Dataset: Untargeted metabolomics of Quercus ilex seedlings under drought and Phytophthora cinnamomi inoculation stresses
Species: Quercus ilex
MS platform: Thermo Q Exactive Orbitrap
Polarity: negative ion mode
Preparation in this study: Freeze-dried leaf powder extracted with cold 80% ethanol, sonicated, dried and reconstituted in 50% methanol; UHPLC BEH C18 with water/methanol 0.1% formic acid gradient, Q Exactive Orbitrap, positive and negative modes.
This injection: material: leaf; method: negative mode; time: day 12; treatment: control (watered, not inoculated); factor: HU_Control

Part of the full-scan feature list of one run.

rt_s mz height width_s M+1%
453 613.192 3.3e6 6 34
453 443.228 1.3e6 4 -
453 113.556 8.4e5 10 -
453 225.113 8.3e5 4 -
453 112.420 8.3e5 4 -
453 599.234 5.5e6 5 35
453 667.221 1.1e6 3 28
453 553.228 8.2e5 3 27
453 523.347 8.0e5 4 30
453 513.231 7.6e5 9 34
454 569.354 4.4e6 4 31
454 112.982 3.0e6 7 -
454 643.276 1.6e6 3 45
454 637.341 1.4e6 4 31
454 289.071 1.3e6 1 -
454 259.043 1.2e6 1 -
455 483.223 1.8e6 3 24
455 685.380 1.1e6 3 36
455 617.317 1.1e6 7 38
455 601.226 8.5e5 3 41
456 112.982 3.6e6 4 -
456 267.123 3.1e6 3 17
456 469.229 1.6e6 3 25
456 461.203 2.2e6 4 23
457 445.244 3.0e6 9 23
457 507.244 1.9e6 5 24
457 567.208 1.4e6 3 30
457 585.255 7.7e5 3 27
457 110.976 4.1e6 3 -
457 597.255 1.5e6 3 36
457 78.959 2.3e6 5 -
457 443.153 2.0e6 3 21
458 375.166 7.0e6 3 20
458 509.166 1.4e6 3 24
458 577.210 8.1e5 3 25
458 509.223 3.0e6 3 25
458 575.249 9.7e5 3 37
459 637.211 2.0e6 3 33
459 443.228 1.8e6 8 29
459 463.255 1.4e6 6 -
459 511.215 9.8e5 3 31
460 461.239 2.4e6 4 25
460 102.957 1.1e6 28 -
460 209.082 2.3e6 3 13
461 301.165 1.5e6 3 17
461 655.332 8.0e5 3 42
461 578.289 7.8e5 4 -
461 567.338 1.9e6 4 29
461 483.186 1.6e6 3 25
462 561.216 2.4e6 3 24
462 477.233 8.6e5 3 27
462 521.332 8.5e5 3 24
462 523.239 3.5e6 3 24
462 591.226 7.6e5 3 29
463 495.187 2.4e6 3 26
463 447.222 9.3e5 4 -
463 112.419 7.5e5 3 -
463 405.285 4.0e6 4 22
463 635.140 9.2e5 3 40
463 477.176 8.9e5 3 33
463 112.981 3.2e6 9 -
463 473.273 2.6e6 4 29
463 115.920 3.1e6 12 -
464 269.176 5.1e6 3 16
464 607.203 4.9e6 3 32
464 561.197 2.8e6 3 35
464 173.118 1.9e6 3 10
464 429.174 1.5e6 3 21
465 675.190 1.5e6 3 33
465 629.184 1.1e6 3 21
465 114.990 1.9e6 61 -
465 549.255 2.1e6 5 29
465 78.959 2.0e6 2 -
465 615.302 1.5e6 3 36
465 385.938 8.1e5 75 -
466 513.231 2.9e6 4 29
466 569.223 2.8e6 5 29
466 569.202 4.2e6 3 31
466 727.258 1.8e6 3 33
466 529.226 1.4e6 3 30
466 215.129 1.4e6 3 12
466 539.249 8.7e5 3 31
466 461.239 3.6e6 3 27
467 573.218 8.2e5 3 34
467 415.197 1.9e6 3 24
467 551.271 1.6e6 3 28
467 112.419 8.4e5 2 -
468 115.920 3.0e6 3 -
468 469.229 2.3e6 3 23
468 110.976 4.1e6 2 -
468 601.322 1.8e6 3 32
469 627.263 1.7e6 3 29
469 115.920 2.8e6 1 -
470 739.166 4.3e6 3 45
470 78.959 2.0e6 2 -
470 603.338 1.5e6 3 33
470 477.176 1.4e6 5 29
471 110.976 4.3e6 2 -
471 113.556 9.9e5 3 -
471 473.273 9.4e5 5 -
471 112.419 8.8e5 2 -
471 78.959 2.0e6 2 -
471 587.249 1.1e6 3 35
471 633.255 8.5e5 3 46
472 555.223 3.5e6 4 33
472 112.982 3.3e6 14 -
472 495.187 2.6e6 3 30
472 405.285 2.3e6 5 23
472 601.228 1.7e6 3 33
472 669.216 8.2e5 3 32
472 114.990 2.0e6 11 -
472 615.244 3.8e6 3 34
473 78.959 2.0e6 2 -
473 517.228 1.3e6 3 30
474 481.229 2.8e6 3 26
474 791.143 2.3e6 3 46
474 677.150 5.6e6 3 36
474 112.982 3.0e6 7 -
474 695.400 2.2e6 3 40
474 615.301 1.4e6 3 37
474 763.388 1.0e6 3 50
475 479.155 3.5e6 3 23
475 513.231 1.9e6 4 29
475 112.419 8.0e5 3 -
475 475.288 5.5e6 4 25
475 577.286 4.7e6 4 31
475 477.234 1.3e6 3 23
476 112.982 2.9e6 2 -
476 493.247 1.1e6 4 37
476 112.982 3.3e6 6 -
476 567.338 1.9e6 3 31
476 645.274 8.0e5 4 37
476 739.166 4.3e6 3 45
476 577.264 1.4e6 3 27
477 110.976 4.4e6 6 -
477 565.190 1.0e6 3 27
477 853.159 8.8e5 3 43
477 519.185 8.3e5 3 -
477 559.275 1.3e6 3 28
477 112.982 3.6e6 2 -
478 493.150 1.1e6 3 26
478 483.223 7.9e5 3 25
478 539.155 8.9e5 3 30
478 305.081 8.8e5 3 -
478 307.079 7.6e5 3 -
478 193.087 1.8e6 3 -
479 78.959 2.4e6 8 -
479 183.139 1.8e6 3 11
479 110.976 4.6e6 3 -
479 249.110 4.2e6 3 13
479 555.223 4.1e6 3 32
479 601.228 1.8e6 3 37
479 443.228 1.3e6 4 23
479 317.098 1.2e6 3 14
479 669.216 8.6e5 2 35
479 325.105 7.7e5 3 -
480 112.981 3.2e6 3 -
480 551.343 1.1e6 4 34
480 113.556 8.5e5 3 -
480 587.270 8.4e5 3 28
481 110.976 4.6e6 4 -
481 327.217 4.0e6 4 19
481 310.163 2.0e6 3 21
481 405.285 1.9e6 9 23
481 601.322 1.3e6 5 30
481 459.223 9.1e5 9 38
482 112.418 9.9e5 4 -
482 113.556 9.9e5 1 -
482 739.166 9.8e5 3 -
482 447.260 9.7e5 3 26
482 113.555 9.5e5 3 -
482 639.338 2.9e6 3 32
483 549.254 9.3e5 3 27
483 597.197 9.7e5 7 42
484 112.982 3.3e6 7 -
484 113.554 7.6e5 1 -
485 763.388 6.6e6 3 40
485 841.458 1.4e6 3 49
485 781.346 1.3e6 4 -
485 841.198 1.3e6 3 46
485 781.177 1.1e6 3 -
485 110.976 4.3e6 1 -
485 114.990 2.0e6 27 -
485 102.957 1.3e6 7 -
486 78.959 2.2e6 3 -
487 113.555 1.0e6 4 -
487 112.419 9.8e5 7 -
487 113.025 8.2e5 2 -
488 513.231 1.5e6 3 24
488 561.291 7.9e5 3 31
488 461.239 1.1e6 4 27
489 110.976 4.7e6 4 -
489 102.957 1.2e6 2 -
490 595.312 9.1e5 3 33
490 112.982 3.5e6 11 -
490 669.385 1.0e6 3 50
491 112.421 7.7e5 3 -
491 113.025 8.5e5 2 -
491 895.170 1.3e6 6 -
492 112.419 9.6e5 4 -
